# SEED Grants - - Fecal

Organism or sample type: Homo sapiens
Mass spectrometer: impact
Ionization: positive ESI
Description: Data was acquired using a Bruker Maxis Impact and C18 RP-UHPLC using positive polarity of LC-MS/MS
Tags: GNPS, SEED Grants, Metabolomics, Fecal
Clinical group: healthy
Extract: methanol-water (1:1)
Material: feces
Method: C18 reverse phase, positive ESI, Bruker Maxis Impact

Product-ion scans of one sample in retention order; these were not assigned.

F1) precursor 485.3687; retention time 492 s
Peak,m/e,relative abundance
1,138.0947,2
2,423.3243,2
3,443.3180,4
4,482.3498,3
5,483.4032,78
6,485.3662,100

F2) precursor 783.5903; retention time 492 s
Peak,m/e,relative abundance
1,245.1590,3
2,247.1739,3
3,337.2591,4
4,355.2707,100
5,356.2741,26
6,357.2856,48
7,358.2897,13
8,373.2809,10
9,374.2863,3
10,711.5479,6
11,712.5523,4
12,729.5590,6
13,730.5594,4
14,779.5615,3
15,780.5665,7
16,781.5627,2

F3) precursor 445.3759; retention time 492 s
Peak,m/e,relative abundance
1,83.0872,6
2,95.0887,9
3,109.1051,9
4,121.1058,6
5,133.1027,7
6,145.1047,9
7,149.1000,8
8,149.1371,8
9,161.1359,8
10,165.0936,42
11,175.1163,6
12,177.0909,10
13,188.1176,6
14,191.1115,10
15,203.1086,8
16,205.1307,14
17,442.3329,22
18,443.3372,100

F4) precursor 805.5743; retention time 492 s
Peak,m/e,relative abundance
1,89.0599,1
2,125.0990,1
3,133.0899,1
4,177.1142,1
5,283.2691,5
6,284.2725,2
7,355.2714,3
8,356.2726,4
9,357.2816,2
10,358.2898,2
11,413.2763,2
12,431.2838,2
13,491.3476,1
14,731.5739,1
15,802.5380,3
16,802.6487,1
17,803.5563,15
18,805.5742,100

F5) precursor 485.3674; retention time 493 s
Peak,m/e,relative abundance
1,97.0700,3
2,107.0874,3
3,135.1198,4
4,443.3256,4
5,457.3206,4
6,464.3269,3
7,465.3463,3
8,466.3820,4
9,482.3574,6
10,482.4199,6
11,483.3044,6
12,483.4012,100

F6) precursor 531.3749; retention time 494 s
Peak,m/e,relative abundance
1,109.1027,2
2,125.1020,2
3,133.1045,3
4,155.1072,3
5,203.1845,2
6,231.1056,4
7,233.0877,3
8,233.1204,33
9,234.1222,5
10,321.2465,34
11,322.2570,5
12,323.2645,3
13,363.1806,3
14,493.3379,2
15,528.3575,3
16,528.4064,8
17,529.3780,60
18,531.3793,100

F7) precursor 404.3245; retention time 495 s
Peak,m/e,relative abundance
1,71.0863,5
2,95.0879,6
3,103.0571,5
4,109.1057,4
5,120.0826,100
6,121.0874,12
7,137.0624,36
8,149.0618,5
9,166.0889,39
10,167.0961,5

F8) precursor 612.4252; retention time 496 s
Peak,m/e,relative abundance
1,117.0930,2
2,175.1366,2
3,180.9945,1
4,195.1059,1
5,209.0648,1
6,269.1434,2
7,283.2711,1
8,315.1026,2
9,317.1795,9
10,318.1835,1
11,447.3012,1
12,561.2540,1
13,609.3452,3
14,609.4196,4
15,609.9180,2
16,610.3436,2
17,610.4237,2
18,612.4260,100

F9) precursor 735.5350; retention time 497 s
Peak,m/e,relative abundance
1,123.0842,1
2,125.0987,1
3,181.0880,1
4,261.1158,2
5,337.1124,1
6,554.4490,1
7,731.5607,1
8,732.3375,1
9,732.5097,5
10,733.5009,11
11,733.9698,2
12,735.5355,100

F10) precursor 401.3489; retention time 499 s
Peak,m/e,relative abundance
1,133.1034,5
2,137.0620,100
3,138.0662,11
4,163.0789,5
5,177.0945,23
6,191.1078,6
7,399.2246,4
8,399.3163,38

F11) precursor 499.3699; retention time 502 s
Peak,m/e,relative abundance
1,407.3397,2
2,441.2216,4
3,496.3739,3
4,497.2892,20
5,497.4194,100
6,499.3695,96

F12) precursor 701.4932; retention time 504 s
Peak,m/e,relative abundance
1,184.0768,1
2,226.9561,1
3,306.2855,1
4,309.2852,1
5,310.2464,1
6,310.2875,1
7,311.2892,1
8,401.2396,1
9,698.4760,1
10,699.4820,2
11,701.4935,100

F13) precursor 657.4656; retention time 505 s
Peak,m/e,relative abundance
1,227.1328,1
2,309.2846,1
3,310.2858,1
4,311.2903,1
5,421.2961,1
6,520.2740,1
7,654.4601,1
8,655.4355,2
9,655.4638,2
10,657.4664,100

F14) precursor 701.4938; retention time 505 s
Peak,m/e,relative abundance
1,89.0619,2
2,184.0763,4
3,226.9591,2
4,306.2837,5
5,310.2454,2
6,310.2871,2
7,337.1072,2
8,363.1657,2
9,401.2339,5
10,419.2290,2
11,496.3372,3
12,697.9005,2
13,698.4808,7
14,699.3828,2
15,699.4762,11
16,699.8896,3
17,699.9781,3
18,701.4934,100

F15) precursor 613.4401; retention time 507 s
Peak,m/e,relative abundance
1,109.1051,1
2,167.1090,1
3,259.1715,1
4,309.2853,1
5,310.2849,1
6,311.2969,1
7,315.1603,1
8,317.1774,9
9,318.1860,1
10,610.3600,1
11,610.4289,1
12,611.4136,8
13,611.4880,1
14,611.9147,4
15,613.4381,100

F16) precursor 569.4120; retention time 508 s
Peak,m/e,relative abundance
1,549.4485,3
2,550.4531,1
3,566.3834,1
4,566.4161,2
5,567.4622,51
6,569.4121,100

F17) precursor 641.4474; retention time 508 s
Peak,m/e,relative abundance
1,117.0931,1
2,133.0856,1
3,175.1351,2
4,177.1169,1
5,233.1803,2
6,305.1653,2
7,317.1815,1
8,331.2168,1
9,345.2107,1
10,347.2247,1
11,389.2612,1
12,447.2917,1
13,529.3586,1
14,621.4286,1
15,638.4442,2
16,639.3448,1
17,639.4424,4
18,641.4466,100

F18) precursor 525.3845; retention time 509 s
Peak,m/e,relative abundance
1,81.0718,1
2,97.1029,1
3,173.1332,1
4,209.0806,1
5,209.1186,1
6,211.0981,3
7,267.1277,1
8,270.3205,1
9,313.2812,2
10,522.3673,2
11,522.6049,41
12,523.3696,29
13,523.4407,1
14,523.6119,20
15,525.3856,100

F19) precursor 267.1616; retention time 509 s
Peak,m/e,relative abundance
1,249.1481,20
2,250.1556,5
3,265.1465,11
4,267.1622,100

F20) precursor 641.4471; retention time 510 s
Peak,m/e,relative abundance
1,99.0846,1
2,117.0936,2
3,175.1375,1
4,186.1252,1
5,305.1643,1
6,313.2016,1
7,331.2145,1
8,389.2515,1
9,447.3011,1
10,505.3416,1
11,563.3868,1
12,621.4390,1
13,638.4249,1
14,638.4609,1
15,639.4391,2
16,639.4759,2
17,639.9000,1
18,641.4468,100

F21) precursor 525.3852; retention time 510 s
Peak,m/e,relative abundance
1,209.1200,3
2,211.0988,12
3,267.1233,4
4,313.2804,8
5,350.3857,2
6,504.4278,2
7,508.3923,2
8,522.3571,13
9,522.4617,3
10,522.6072,92
11,523.3687,100
12,523.4795,2
13,523.6110,41
14,525.3849,98

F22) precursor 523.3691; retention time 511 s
Peak,m/e,relative abundance
1,184.8920,2
2,209.0825,3
3,211.0995,4
4,267.1242,2
5,270.3193,3
6,309.2800,2
7,313.2800,2
8,363.1967,2
9,504.4268,5
10,505.4294,2
11,520.2752,4
12,520.3816,3
13,520.4449,2
14,520.5883,4
15,521.2923,3
16,521.3556,49
17,521.4498,4
18,523.3691,100

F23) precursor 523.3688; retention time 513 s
Peak,m/e,relative abundance
1,85.1020,3
2,109.0995,3
3,252.8827,3
4,267.2728,3
5,270.3248,3
6,350.3860,4
7,504.4233,7
8,520.2687,9
9,520.3810,7
10,520.4723,3
11,520.5869,5
12,521.2778,4
13,521.3591,37
14,521.5922,3
15,523.3698,100

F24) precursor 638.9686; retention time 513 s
Peak,m/e,relative abundance
1,117.0926,31
2,157.1071,32
3,175.1349,49
4,233.1781,20
5,305.1626,36
6,313.2050,23
7,325.2081,23
8,389.2577,64
9,447.3010,59
10,448.3002,23
11,505.3451,50
12,563.3792,40
13,571.4070,44
14,594.3890,23
15,621.4340,40
16,635.4487,51
17,636.4403,56
18,637.4465,100

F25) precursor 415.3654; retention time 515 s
Peak,m/e,relative abundance
1,123.0835,6
2,151.0780,100
3,152.0811,11
4,161.1346,4
5,191.1104,23
6,192.1134,4
7,205.1239,7
8,413.3039,6

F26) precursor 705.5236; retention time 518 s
Peak,m/e,relative abundance
1,115.0770,2
2,117.0940,2
3,133.0891,2
4,140.0715,2
5,157.1280,1
6,158.0838,2
7,226.9548,3
8,349.1813,1
9,365.1404,4
10,403.2538,1
11,524.4464,2
12,540.4769,2
13,542.4518,13
14,543.4581,2
15,670.4639,3
16,702.5192,5
17,703.4992,13
18,705.5221,100

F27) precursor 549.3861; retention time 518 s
Peak,m/e,relative abundance
1,97.1057,3
2,135.0815,3
3,165.0947,5
4,211.0979,3
5,249.1521,17
6,250.1577,4
7,323.2649,5
8,337.1131,4
9,338.1134,4
10,485.3510,3
11,546.3799,12
12,546.8818,5
13,547.3689,34
14,549.3857,100

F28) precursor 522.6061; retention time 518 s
Peak,m/e,relative abundance
1,123.0804,1
2,151.1089,2
3,223.1396,1
4,270.3177,2
5,271.3210,1
6,503.3433,2
7,519.2690,7
8,519.3678,8
9,519.4180,2
10,520.2736,5
11,520.3760,4
12,520.5903,4
13,522.6057,100

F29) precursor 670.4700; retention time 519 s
Peak,m/e,relative abundance
1,117.0939,2
2,144.0793,2
3,149.1358,2
4,153.0949,1
5,157.1057,1
6,175.1360,3
7,233.1810,1
8,387.2495,2
9,389.2550,2
10,401.2262,3
11,666.9478,2
12,667.4331,6
13,667.5215,13
14,667.9022,1
15,668.4774,5
16,668.5197,6
17,668.9627,2
18,670.4667,100

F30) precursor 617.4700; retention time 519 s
Peak,m/e,relative abundance
1,269.9434,2
2,289.9471,3
3,291.9444,2
4,317.1776,23
5,318.1819,3
6,331.9561,4
7,351.9678,5
8,393.9761,13
9,413.9831,7
10,415.9780,5
11,455.9937,9
12,457.9893,3
13,476.0002,9
14,477.9980,15
15,540.0134,41
16,558.0264,17
17,615.4305,18
18,617.4681,100
